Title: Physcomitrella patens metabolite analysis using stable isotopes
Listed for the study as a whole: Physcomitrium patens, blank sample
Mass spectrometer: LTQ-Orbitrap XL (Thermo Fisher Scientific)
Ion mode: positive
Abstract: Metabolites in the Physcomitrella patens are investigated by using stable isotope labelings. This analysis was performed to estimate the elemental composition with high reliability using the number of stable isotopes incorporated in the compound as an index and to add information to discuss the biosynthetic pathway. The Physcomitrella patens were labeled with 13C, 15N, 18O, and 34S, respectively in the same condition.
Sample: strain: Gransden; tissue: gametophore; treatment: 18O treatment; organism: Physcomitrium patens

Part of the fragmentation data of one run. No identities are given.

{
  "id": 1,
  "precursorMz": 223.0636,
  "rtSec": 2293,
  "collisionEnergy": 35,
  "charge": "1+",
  "peaks": {"207.067": 1000,"209.032": 79}
}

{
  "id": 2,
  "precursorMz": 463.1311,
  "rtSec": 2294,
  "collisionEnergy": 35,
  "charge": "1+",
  "peaks": {"149.050": 110,"193.060": 131,"195.152": 78,"207.061": 80,"370.988": 186,"398.318": 88,"416.032": 74,"421.729": 181,"422.360": 517,"427.141": 263,"444.749": 1000,"445.350": 959,"453.470": 117,"454.292": 104}
}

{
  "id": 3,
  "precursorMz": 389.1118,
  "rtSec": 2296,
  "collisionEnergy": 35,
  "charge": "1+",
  "peaks": {"149.134": 107,"166.899": 78,"223.122": 39,"296.975": 1000,"371.023": 151}
}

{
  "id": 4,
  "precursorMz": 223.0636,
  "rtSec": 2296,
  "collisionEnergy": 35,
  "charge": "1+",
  "peaks": {"207.053": 1000,"209.121": 91}
}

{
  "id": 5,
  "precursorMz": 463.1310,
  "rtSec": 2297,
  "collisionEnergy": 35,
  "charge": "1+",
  "peaks": {"149.189": 45,"193.116": 60,"209.124": 63,"245.169": 64,"281.043": 63,"371.137": 198,"399.269": 100,"421.369": 62,"422.264": 608,"427.182": 143,"438.251": 47,"439.509": 128,"443.759": 119,"445.047": 1000}
}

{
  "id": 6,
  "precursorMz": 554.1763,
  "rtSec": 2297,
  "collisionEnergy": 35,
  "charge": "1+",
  "peaks": {"264.123": 39,"354.884": 77,"370.018": 37,"371.073": 1000,"473.177": 43,"474.103": 68,"490.308": 38,"518.156": 107,"519.058": 203,"533.490": 56,"535.286": 549,"536.093": 443,"536.896": 124,"546.485": 63}
}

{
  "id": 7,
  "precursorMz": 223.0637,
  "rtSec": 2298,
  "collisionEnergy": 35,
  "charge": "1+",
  "peaks": {"207.090": 1000,"209.047": 86}
}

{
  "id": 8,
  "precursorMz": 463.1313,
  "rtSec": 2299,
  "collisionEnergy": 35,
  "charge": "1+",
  "peaks": {"193.131": 48,"194.114": 96,"209.226": 96,"223.087": 68,"281.175": 68,"370.405": 51,"371.091": 54,"399.007": 119,"422.121": 744,"427.154": 148,"429.828": 52,"442.253": 48,"444.424": 265,"445.094": 1000}
}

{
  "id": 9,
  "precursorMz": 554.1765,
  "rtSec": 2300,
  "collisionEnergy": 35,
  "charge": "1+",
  "peaks": {"336.388": 44,"355.258": 36,"371.055": 1000,"491.174": 43,"494.140": 32,"497.406": 44,"509.460": 37,"512.425": 57,"516.499": 62,"518.093": 146,"518.894": 274,"535.369": 198,"536.267": 481,"546.054": 37}
}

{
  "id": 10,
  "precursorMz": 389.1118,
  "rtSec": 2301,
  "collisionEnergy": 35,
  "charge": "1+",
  "peaks": {"149.053": 103,"166.823": 75,"223.135": 39,"296.928": 1000,"371.025": 132}
}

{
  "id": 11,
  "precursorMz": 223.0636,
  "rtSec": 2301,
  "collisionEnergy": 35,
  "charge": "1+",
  "peaks": {"207.053": 1000,"209.026": 84}
}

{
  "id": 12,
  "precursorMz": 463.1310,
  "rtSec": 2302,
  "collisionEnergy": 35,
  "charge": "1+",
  "peaks": {"149.173": 32,"193.170": 39,"209.251": 35,"297.079": 78,"342.942": 40,"371.100": 102,"399.155": 48,"403.366": 34,"410.923": 35,"422.276": 650,"425.138": 33,"427.083": 106,"444.486": 247,"445.087": 1000}
}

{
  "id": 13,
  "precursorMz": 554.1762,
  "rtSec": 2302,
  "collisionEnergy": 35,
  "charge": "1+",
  "peaks": {"219.762": 47,"267.213": 33,"355.179": 65,"371.069": 1000,"491.116": 39,"500.401": 65,"507.845": 44,"516.145": 121,"518.266": 116,"519.105": 152,"523.381": 47,"535.229": 109,"536.154": 542,"536.954": 86}
}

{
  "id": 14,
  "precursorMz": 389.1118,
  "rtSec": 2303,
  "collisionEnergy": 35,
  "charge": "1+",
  "peaks": {"149.101": 106,"166.873": 71,"223.170": 41,"296.947": 1000,"370.990": 126}
}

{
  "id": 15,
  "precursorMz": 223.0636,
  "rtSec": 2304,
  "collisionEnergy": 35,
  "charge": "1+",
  "peaks": {"207.069": 1000,"209.080": 94}
}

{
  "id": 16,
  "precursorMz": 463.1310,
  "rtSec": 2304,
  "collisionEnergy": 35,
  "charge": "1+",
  "peaks": {"193.893": 55,"207.110": 61,"297.356": 76,"370.960": 106,"382.012": 49,"399.141": 108,"400.090": 45,"403.265": 71,"417.220": 93,"422.226": 317,"427.049": 89,"439.184": 70,"440.247": 46,"444.937": 1000}
}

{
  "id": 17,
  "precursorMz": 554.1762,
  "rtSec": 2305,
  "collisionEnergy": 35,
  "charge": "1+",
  "peaks": {"355.119": 108,"370.981": 1000,"460.801": 35,"468.368": 35,"503.288": 32,"508.428": 46,"517.946": 70,"518.875": 156,"523.919": 53,"532.387": 62,"535.685": 438,"536.546": 133,"537.221": 86,"538.598": 32}
}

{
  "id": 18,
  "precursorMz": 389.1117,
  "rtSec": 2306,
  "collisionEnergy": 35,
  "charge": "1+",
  "peaks": {"149.133": 109,"166.921": 70,"223.146": 44,"296.946": 1000,"370.995": 133}
}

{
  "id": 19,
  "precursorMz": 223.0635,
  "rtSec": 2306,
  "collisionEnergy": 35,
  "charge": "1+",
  "peaks": {"207.078": 1000,"209.015": 75}
}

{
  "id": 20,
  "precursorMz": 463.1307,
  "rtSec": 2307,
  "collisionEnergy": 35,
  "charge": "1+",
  "peaks": {"193.179": 85,"208.081": 46,"209.204": 79,"296.919": 130,"371.049": 237,"391.347": 53,"417.082": 94,"421.206": 52,"422.178": 397,"426.677": 62,"439.383": 148,"444.496": 280,"445.176": 1000,"446.434": 46}
}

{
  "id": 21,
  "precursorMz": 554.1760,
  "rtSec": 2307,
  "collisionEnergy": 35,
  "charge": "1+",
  "peaks": {"354.915": 53,"370.393": 272,"371.063": 1000,"428.935": 65,"494.522": 60,"503.561": 48,"513.085": 81,"518.168": 344,"519.000": 176,"530.589": 51,"534.058": 61,"535.608": 398,"536.472": 463,"537.524": 50}
}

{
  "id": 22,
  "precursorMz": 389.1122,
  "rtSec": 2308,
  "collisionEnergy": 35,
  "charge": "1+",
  "peaks": {"149.100": 100,"167.002": 64,"223.165": 50,"296.926": 1000,"371.068": 152}
}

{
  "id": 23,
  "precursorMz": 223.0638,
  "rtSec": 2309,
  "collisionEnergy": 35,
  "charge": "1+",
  "peaks": {"207.080": 1000,"209.158": 82}
}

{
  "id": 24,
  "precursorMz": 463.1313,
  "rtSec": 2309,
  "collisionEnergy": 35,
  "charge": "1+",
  "peaks": {"184.044": 45,"207.137": 66,"209.056": 120,"223.036": 77,"245.284": 52,"371.084": 178,"399.150": 60,"402.758": 65,"422.239": 534,"437.319": 45,"438.723": 63,"444.928": 1000,"446.087": 88,"448.180": 63}
}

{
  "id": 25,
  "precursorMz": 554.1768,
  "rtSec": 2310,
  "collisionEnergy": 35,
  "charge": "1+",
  "peaks": {"223.160": 61,"281.229": 60,"355.136": 142,"370.992": 1000,"403.442": 73,"416.395": 75,"474.086": 78,"513.085": 168,"516.224": 109,"517.895": 336,"518.916": 589,"534.293": 90,"535.564": 634,"536.267": 944}
}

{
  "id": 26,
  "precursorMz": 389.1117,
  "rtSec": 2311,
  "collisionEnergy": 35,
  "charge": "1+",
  "peaks": {"149.140": 104,"166.853": 76,"223.074": 42,"296.916": 1000,"370.944": 141}
}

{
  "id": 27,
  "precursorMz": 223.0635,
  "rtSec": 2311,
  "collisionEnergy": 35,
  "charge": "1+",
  "peaks": {"207.094": 1000,"209.083": 85}
}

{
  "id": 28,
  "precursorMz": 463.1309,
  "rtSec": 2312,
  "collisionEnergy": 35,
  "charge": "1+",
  "peaks": {"149.192": 58,"166.949": 40,"223.100": 35,"296.923": 65,"370.874": 148,"398.977": 46,"405.393": 40,"416.401": 51,"417.392": 38,"421.770": 126,"422.396": 112,"430.683": 45,"445.012": 1000,"448.108": 41}
}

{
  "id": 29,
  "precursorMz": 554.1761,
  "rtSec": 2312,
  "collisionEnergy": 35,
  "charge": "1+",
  "peaks": {"335.375": 45,"370.954": 1000,"412.227": 38,"417.371": 57,"427.937": 51,"507.742": 51,"512.509": 62,"513.192": 33,"517.379": 36,"518.175": 94,"518.927": 237,"533.234": 38,"535.141": 191,"536.028": 559}
}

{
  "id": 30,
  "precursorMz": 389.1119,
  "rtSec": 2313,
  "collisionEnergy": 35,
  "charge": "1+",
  "peaks": {"149.074": 106,"166.844": 81,"223.075": 47,"296.925": 1000,"370.903": 159}
}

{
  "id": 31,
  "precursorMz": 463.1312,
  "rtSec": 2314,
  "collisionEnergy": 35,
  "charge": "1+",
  "peaks": {"193.214": 90,"223.027": 59,"239.129": 56,"297.021": 128,"361.366": 55,"371.082": 138,"381.030": 50,"421.711": 189,"422.361": 170,"427.159": 66,"429.133": 82,"442.471": 151,"445.000": 1000,"445.770": 53}
}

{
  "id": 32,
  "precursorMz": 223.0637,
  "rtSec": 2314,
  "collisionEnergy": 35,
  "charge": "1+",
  "peaks": {"207.093": 1000,"209.101": 95}
}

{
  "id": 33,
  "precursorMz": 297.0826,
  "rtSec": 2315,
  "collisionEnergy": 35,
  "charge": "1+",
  "peaks": {"281.105": 1000}
}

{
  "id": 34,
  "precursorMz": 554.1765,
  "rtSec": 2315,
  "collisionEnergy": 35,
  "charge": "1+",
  "peaks": {"370.368": 56,"371.011": 1000,"508.330": 47,"509.281": 48,"510.117": 52,"516.070": 70,"518.438": 340,"519.224": 77,"534.391": 90,"535.753": 281,"536.433": 423,"537.261": 51,"539.238": 81,"548.168": 64}
}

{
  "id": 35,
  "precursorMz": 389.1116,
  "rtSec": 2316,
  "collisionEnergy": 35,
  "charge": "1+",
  "peaks": {"149.023": 91,"166.849": 76,"223.139": 42,"296.950": 1000,"370.989": 140}
}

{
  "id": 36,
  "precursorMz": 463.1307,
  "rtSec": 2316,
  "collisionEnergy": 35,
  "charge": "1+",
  "peaks": {"207.102": 48,"281.100": 42,"296.890": 44,"323.186": 35,"370.941": 58,"391.471": 40,"399.110": 50,"422.139": 225,"426.886": 125,"436.799": 35,"438.750": 69,"439.666": 39,"444.948": 1000,"452.931": 53}
}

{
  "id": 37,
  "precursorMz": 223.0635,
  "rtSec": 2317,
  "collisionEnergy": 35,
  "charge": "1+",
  "peaks": {"207.051": 1000,"209.105": 78}
}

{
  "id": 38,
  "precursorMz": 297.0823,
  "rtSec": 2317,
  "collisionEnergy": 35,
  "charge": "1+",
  "peaks": {"281.090": 1000}
}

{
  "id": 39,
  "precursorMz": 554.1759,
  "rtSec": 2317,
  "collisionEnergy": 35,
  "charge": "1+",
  "peaks": {"323.187": 47,"371.190": 1000,"393.858": 44,"411.423": 78,"429.215": 58,"452.066": 93,"485.889": 67,"490.439": 111,"509.357": 49,"518.652": 248,"521.739": 62,"531.890": 46,"535.094": 124,"536.191": 847}
}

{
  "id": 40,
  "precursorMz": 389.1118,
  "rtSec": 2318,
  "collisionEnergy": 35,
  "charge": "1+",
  "peaks": {"149.113": 90,"166.962": 57,"223.173": 34,"296.930": 1000,"370.909": 135}
}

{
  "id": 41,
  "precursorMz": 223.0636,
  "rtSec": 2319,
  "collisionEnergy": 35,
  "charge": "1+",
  "peaks": {"207.076": 1000,"209.129": 81}
}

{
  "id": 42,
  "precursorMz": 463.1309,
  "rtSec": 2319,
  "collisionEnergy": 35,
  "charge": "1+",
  "peaks": {"193.118": 73,"194.190": 73,"223.009": 87,"297.069": 110,"346.176": 72,"399.176": 142,"422.155": 866,"427.068": 88,"428.933": 95,"430.688": 95,"439.410": 159,"444.696": 1000,"445.329": 910,"453.858": 71}
}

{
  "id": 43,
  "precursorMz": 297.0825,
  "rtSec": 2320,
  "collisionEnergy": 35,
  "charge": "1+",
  "peaks": {"281.096": 1000}
}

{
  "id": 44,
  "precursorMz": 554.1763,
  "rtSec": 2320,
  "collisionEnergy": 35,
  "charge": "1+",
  "peaks": {"355.254": 49,"370.949": 1000,"466.341": 42,"471.924": 46,"512.142": 170,"513.095": 51,"516.233": 50,"517.925": 56,"519.007": 256,"525.623": 35,"535.496": 184,"536.329": 273,"537.324": 35,"539.712": 50}
}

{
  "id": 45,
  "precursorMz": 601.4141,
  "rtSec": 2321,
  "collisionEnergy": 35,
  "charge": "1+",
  "peaks": {"221.124": 196,"281.247": 63,"377.258": 65,"391.315": 84,"443.347": 77,"507.352": 604,"508.400": 326,"509.389": 1000,"510.363": 147,"563.581": 89,"581.387": 465,"582.384": 197,"583.490": 329,"584.447": 106}
}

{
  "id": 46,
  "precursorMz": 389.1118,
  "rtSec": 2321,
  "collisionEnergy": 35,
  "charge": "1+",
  "peaks": {"149.039": 102,"166.882": 66,"223.200": 102,"281.028": 39,"296.954": 1000,"370.917": 219}
}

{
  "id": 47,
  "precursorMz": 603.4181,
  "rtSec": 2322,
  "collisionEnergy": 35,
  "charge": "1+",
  "peaks": {"221.196": 38,"223.282": 104,"366.339": 34,"379.367": 42,"393.314": 57,"419.343": 63,"509.299": 33,"510.609": 249,"511.378": 1000,"565.555": 38,"582.881": 67,"583.545": 131,"584.474": 82,"585.541": 214}
}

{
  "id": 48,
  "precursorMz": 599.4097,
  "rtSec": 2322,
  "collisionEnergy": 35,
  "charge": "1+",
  "peaks": {"221.141": 149,"233.193": 46,"247.076": 36,"281.310": 44,"299.306": 42,"364.300": 49,"377.243": 57,"391.379": 57,"415.309": 44,"441.291": 97,"493.359": 40,"507.365": 1000,"563.492": 89,"581.362": 462}
}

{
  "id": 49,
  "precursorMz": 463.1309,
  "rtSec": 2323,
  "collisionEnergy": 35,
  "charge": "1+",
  "peaks": {"191.006": 43,"193.091": 52,"207.226": 104,"223.131": 82,"281.062": 61,"296.906": 92,"370.985": 248,"399.117": 95,"422.054": 770,"427.293": 43,"444.460": 328,"445.121": 1000,"446.362": 43,"453.835": 72}
}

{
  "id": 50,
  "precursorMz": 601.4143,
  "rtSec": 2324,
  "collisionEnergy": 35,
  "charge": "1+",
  "peaks": {"209.260": 65,"221.261": 216,"223.260": 94,"377.247": 91,"443.393": 83,"507.348": 392,"508.404": 387,"509.402": 1000,"510.317": 276,"563.440": 84,"581.396": 363,"582.409": 209,"583.428": 245,"584.471": 112}
}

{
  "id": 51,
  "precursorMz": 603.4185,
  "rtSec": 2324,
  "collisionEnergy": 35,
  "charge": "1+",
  "peaks": {"209.265": 41,"223.259": 97,"366.322": 40,"379.329": 44,"393.400": 42,"445.465": 77,"509.320": 55,"510.544": 299,"511.370": 1000,"565.474": 46,"582.399": 51,"583.417": 211,"584.459": 133,"585.514": 226}
}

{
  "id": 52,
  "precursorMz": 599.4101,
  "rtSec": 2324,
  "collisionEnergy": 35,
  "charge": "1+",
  "peaks": {"207.261": 31,"209.219": 32,"221.172": 141,"247.122": 37,"281.253": 48,"364.317": 54,"377.327": 63,"391.283": 46,"441.353": 75,"489.458": 32,"493.304": 40,"507.380": 1000,"563.464": 67,"581.393": 378}
}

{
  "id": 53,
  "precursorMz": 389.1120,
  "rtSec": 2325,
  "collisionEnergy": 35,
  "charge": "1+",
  "peaks": {"149.046": 117,"166.956": 48,"223.066": 69,"281.150": 35,"296.951": 1000,"371.224": 122}
}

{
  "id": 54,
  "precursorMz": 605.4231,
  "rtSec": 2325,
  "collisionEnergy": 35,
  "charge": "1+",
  "peaks": {"209.162": 39,"223.152": 85,"225.199": 38,"381.403": 51,"421.321": 47,"447.334": 55,"493.443": 36,"499.380": 43,"512.343": 117,"513.396": 1000,"567.386": 39,"585.399": 363,"586.525": 55,"587.380": 94}
}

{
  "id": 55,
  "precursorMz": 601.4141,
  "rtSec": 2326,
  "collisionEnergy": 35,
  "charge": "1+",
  "peaks": {"221.167": 240,"223.173": 92,"377.378": 85,"391.298": 92,"443.390": 72,"507.378": 637,"508.497": 521,"509.379": 1000,"510.451": 206,"563.394": 80,"581.430": 498,"582.522": 234,"583.456": 247,"584.505": 97}
}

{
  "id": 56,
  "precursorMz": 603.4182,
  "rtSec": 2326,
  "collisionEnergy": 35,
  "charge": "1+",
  "peaks": {"223.203": 107,"281.334": 40,"366.257": 38,"379.298": 43,"393.338": 38,"419.291": 55,"445.367": 67,"509.456": 41,"510.612": 218,"511.374": 1000,"565.363": 57,"583.418": 227,"584.460": 91,"585.532": 237}
}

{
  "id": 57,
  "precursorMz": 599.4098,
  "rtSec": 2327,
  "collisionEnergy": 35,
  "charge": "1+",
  "peaks": {"221.155": 175,"281.281": 52,"299.319": 36,"364.276": 42,"373.342": 35,"377.300": 48,"391.370": 53,"415.294": 45,"441.391": 95,"489.347": 44,"493.368": 55,"507.440": 1000,"563.456": 78,"581.423": 402}
}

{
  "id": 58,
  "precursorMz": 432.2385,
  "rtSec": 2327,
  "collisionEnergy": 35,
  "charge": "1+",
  "peaks": {"267.086": 40,"281.154": 66,"344.120": 46,"369.252": 71,"387.091": 1000}
}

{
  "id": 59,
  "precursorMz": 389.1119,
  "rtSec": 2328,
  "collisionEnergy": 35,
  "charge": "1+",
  "peaks": {"149.107": 96,"166.859": 68,"223.191": 52,"281.063": 54,"296.964": 1000,"370.939": 163}
}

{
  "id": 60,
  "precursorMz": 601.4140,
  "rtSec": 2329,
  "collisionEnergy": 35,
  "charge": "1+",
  "peaks": {"221.229": 186,"377.326": 66,"391.434": 76,"443.339": 72,"507.305": 574,"508.404": 327,"509.423": 1000,"510.410": 131,"563.332": 103,"564.467": 66,"581.401": 481,"582.432": 216,"583.468": 269,"584.499": 109}
}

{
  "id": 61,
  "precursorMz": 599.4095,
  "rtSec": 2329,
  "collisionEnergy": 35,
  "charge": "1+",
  "peaks": {"209.205": 44,"221.201": 140,"281.267": 41,"364.412": 40,"365.395": 48,"377.262": 55,"391.283": 50,"401.377": 41,"441.332": 81,"489.300": 41,"493.325": 45,"507.380": 1000,"563.475": 63,"581.423": 382}
}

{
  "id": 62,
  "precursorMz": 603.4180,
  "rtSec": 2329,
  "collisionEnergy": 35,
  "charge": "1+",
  "peaks": {"223.207": 112,"379.252": 51,"393.421": 38,"419.427": 45,"445.294": 83,"497.547": 72,"509.593": 50,"510.557": 142,"511.369": 1000,"565.544": 47,"582.617": 41,"583.494": 201,"584.495": 74,"585.407": 249}
}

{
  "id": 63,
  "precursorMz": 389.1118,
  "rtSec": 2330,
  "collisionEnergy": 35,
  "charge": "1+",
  "peaks": {"149.121": 110,"166.863": 89,"223.105": 45,"281.165": 43,"296.968": 1000,"370.429": 43,"371.084": 150}
}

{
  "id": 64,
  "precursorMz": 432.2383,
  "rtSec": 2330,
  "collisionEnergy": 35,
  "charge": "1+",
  "peaks": {"267.067": 58,"281.140": 72,"343.153": 39,"344.164": 89,"369.026": 63,"387.042": 1000}
}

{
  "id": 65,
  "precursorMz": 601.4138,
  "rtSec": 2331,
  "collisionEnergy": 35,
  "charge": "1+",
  "peaks": {"209.228": 87,"221.196": 251,"223.209": 114,"377.315": 86,"391.328": 96,"507.340": 761,"508.382": 410,"509.399": 1000,"510.356": 129,"563.378": 117,"581.433": 558,"582.536": 296,"583.445": 314,"584.419": 140}
}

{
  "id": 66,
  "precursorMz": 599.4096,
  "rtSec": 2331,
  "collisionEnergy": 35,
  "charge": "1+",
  "peaks": {"221.201": 140,"281.214": 69,"364.236": 43,"365.388": 43,"373.359": 44,"377.292": 54,"391.309": 40,"415.489": 40,"441.461": 74,"489.388": 41,"493.370": 51,"507.348": 1000,"563.481": 59,"581.437": 400}
}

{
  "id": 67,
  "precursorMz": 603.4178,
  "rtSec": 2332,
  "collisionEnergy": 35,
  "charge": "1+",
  "peaks": {"209.169": 33,"221.064": 33,"366.421": 49,"379.269": 49,"393.401": 34,"445.227": 86,"497.403": 37,"510.586": 130,"511.344": 1000,"565.238": 65,"582.850": 60,"583.480": 150,"584.654": 50,"585.450": 177}
}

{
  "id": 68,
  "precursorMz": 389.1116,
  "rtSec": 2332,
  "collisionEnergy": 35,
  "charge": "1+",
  "peaks": {"149.136": 116,"166.881": 56,"223.178": 62,"281.086": 30,"297.024": 1000,"371.012": 164}
}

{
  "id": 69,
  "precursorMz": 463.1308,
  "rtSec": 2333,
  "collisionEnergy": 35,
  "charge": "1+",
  "peaks": {"191.075": 55,"194.157": 91,"207.019": 43,"223.201": 46,"297.003": 58,"308.203": 44,"370.894": 222,"399.053": 48,"416.995": 76,"422.233": 542,"427.205": 107,"439.384": 57,"444.984": 1000,"445.987": 64}
}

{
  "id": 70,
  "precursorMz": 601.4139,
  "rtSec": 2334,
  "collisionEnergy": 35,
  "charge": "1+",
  "peaks": {"209.175": 91,"221.137": 257,"223.270": 135,"391.361": 101,"443.401": 98,"507.413": 744,"508.522": 524,"509.362": 1000,"510.457": 172,"563.376": 123,"581.381": 589,"582.477": 303,"583.355": 407,"584.402": 139}
}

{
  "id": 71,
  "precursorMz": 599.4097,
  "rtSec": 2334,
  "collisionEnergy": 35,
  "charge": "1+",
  "peaks": {"203.130": 37,"221.208": 129,"233.231": 59,"281.246": 44,"299.184": 38,"377.303": 51,"391.281": 62,"401.404": 37,"441.392": 72,"489.422": 43,"493.333": 55,"507.360": 1000,"563.426": 57,"581.374": 385}
}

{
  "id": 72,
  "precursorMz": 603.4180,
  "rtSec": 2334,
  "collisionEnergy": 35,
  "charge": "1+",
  "peaks": {"223.243": 100,"281.326": 33,"301.321": 34,"379.453": 42,"393.425": 58,"445.525": 47,"497.257": 36,"511.307": 1000,"565.396": 65,"583.355": 228,"584.536": 60,"585.494": 185}
}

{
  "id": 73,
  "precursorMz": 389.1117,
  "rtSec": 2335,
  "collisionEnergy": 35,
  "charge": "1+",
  "peaks": {"149.055": 86,"166.906": 66,"223.110": 48,"281.081": 33,"297.056": 1000,"342.964": 31,"370.408": 42,"371.208": 136}
}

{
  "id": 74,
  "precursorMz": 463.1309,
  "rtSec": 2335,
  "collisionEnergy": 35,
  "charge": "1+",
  "peaks": {"193.233": 66,"207.195": 104,"210.027": 67,"223.144": 107,"245.149": 60,"296.995": 72,"371.155": 204,"391.228": 71,"422.199": 599,"427.292": 130,"429.099": 72,"439.811": 115,"444.381": 161,"445.156": 1000}
}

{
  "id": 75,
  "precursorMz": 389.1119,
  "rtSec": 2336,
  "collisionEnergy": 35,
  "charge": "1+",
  "peaks": {"149.065": 96,"166.964": 62,"223.072": 41,"296.969": 1000,"370.943": 150}
}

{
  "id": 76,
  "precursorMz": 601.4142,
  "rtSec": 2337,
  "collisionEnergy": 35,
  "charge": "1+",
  "peaks": {"209.236": 37,"221.238": 71,"263.306": 34,"273.222": 34,"373.435": 48,"417.396": 52,"443.470": 65,"491.543": 34,"509.362": 1000,"563.537": 68,"565.394": 58,"581.461": 94,"582.869": 113,"583.571": 328}
}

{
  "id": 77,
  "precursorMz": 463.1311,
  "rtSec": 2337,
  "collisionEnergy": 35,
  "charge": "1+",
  "peaks": {"166.916": 42,"193.150": 65,"207.128": 70,"209.065": 63,"245.071": 116,"297.238": 75,"371.003": 140,"399.087": 40,"405.380": 49,"417.195": 45,"422.138": 452,"427.037": 82,"444.986": 1000,"454.466": 50}
}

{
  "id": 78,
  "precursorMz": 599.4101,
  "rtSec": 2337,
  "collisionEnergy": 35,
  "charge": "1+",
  "peaks": {"203.242": 50,"221.249": 248,"233.223": 52,"281.264": 45,"364.356": 89,"365.331": 49,"377.419": 87,"391.285": 90,"441.377": 103,"489.562": 45,"506.862": 80,"507.472": 1000,"563.464": 57,"581.461": 625}
}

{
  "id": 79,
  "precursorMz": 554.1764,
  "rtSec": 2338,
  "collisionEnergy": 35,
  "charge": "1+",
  "peaks": {"354.855": 76,"371.034": 1000,"476.710": 53,"482.735": 72,"495.252": 122,"502.885": 78,"512.695": 58,"515.995": 58,"518.233": 223,"519.082": 82,"521.580": 52,"535.279": 176,"536.059": 610,"536.883": 134}
}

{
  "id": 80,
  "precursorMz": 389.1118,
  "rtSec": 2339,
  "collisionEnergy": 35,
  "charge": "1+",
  "peaks": {"149.036": 83,"166.894": 55,"223.195": 41,"296.959": 1000,"371.079": 123}
}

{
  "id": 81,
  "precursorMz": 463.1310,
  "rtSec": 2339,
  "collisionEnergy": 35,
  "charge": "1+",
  "peaks": {"148.969": 59,"193.078": 64,"193.995": 40,"195.150": 53,"296.859": 126,"371.008": 185,"399.131": 45,"411.200": 52,"416.854": 109,"422.186": 419,"428.861": 75,"439.478": 70,"443.864": 75,"444.981": 1000}
}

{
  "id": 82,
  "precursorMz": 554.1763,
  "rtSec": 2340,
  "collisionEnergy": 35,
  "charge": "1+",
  "peaks": {"282.341": 36,"316.232": 38,"355.004": 68,"370.389": 107,"371.062": 1000,"461.555": 54,"508.210": 73,"512.614": 100,"518.732": 352,"535.536": 398,"536.475": 253,"537.625": 50}
}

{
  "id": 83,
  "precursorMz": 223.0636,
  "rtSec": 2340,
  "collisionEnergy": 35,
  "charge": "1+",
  "peaks": {"207.085": 1000,"209.015": 87}
}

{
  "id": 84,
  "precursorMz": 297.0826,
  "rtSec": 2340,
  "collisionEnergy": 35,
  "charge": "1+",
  "peaks": {"281.057": 1000}
}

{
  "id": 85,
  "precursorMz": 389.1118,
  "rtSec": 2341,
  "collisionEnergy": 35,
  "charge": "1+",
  "peaks": {"149.153": 108,"166.926": 73,"223.193": 45,"296.952": 1000,"371.058": 149}
}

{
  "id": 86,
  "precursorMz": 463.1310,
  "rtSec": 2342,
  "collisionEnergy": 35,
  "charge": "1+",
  "peaks": {"193.093": 64,"207.185": 65,"210.995": 67,"223.189": 48,"280.910": 56,"297.215": 55,"370.967": 201,"422.192": 578,"429.023": 129,"444.431": 191,"445.117": 1000,"446.892": 50,"448.207": 88,"453.867": 75}
}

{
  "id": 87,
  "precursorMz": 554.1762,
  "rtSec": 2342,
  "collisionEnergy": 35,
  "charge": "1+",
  "peaks": {"355.321": 35,"370.977": 1000,"443.477": 38,"473.513": 44,"508.180": 35,"512.401": 34,"516.186": 89,"517.903": 37,"518.871": 243,"534.783": 82,"536.018": 591,"537.082": 63}
}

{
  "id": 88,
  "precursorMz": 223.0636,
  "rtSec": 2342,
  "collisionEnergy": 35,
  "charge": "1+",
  "peaks": {"207.086": 1000,"209.076": 77}
}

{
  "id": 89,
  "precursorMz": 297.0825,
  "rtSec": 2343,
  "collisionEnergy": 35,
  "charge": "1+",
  "peaks": {"281.063": 1000}
}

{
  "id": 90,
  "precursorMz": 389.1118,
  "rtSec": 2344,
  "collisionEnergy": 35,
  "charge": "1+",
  "peaks": {"149.057": 104,"167.043": 59,"223.022": 48,"297.029": 1000,"371.037": 132}
}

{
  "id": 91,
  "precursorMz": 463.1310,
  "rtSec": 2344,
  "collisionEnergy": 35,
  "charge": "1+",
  "peaks": {"149.196": 46,"194.199": 66,"208.236": 86,"223.229": 49,"297.004": 97,"371.083": 328,"399.140": 70,"400.121": 52,"417.457": 98,"422.148": 488,"439.812": 80,"444.452": 275,"445.133": 1000,"446.453": 67}
}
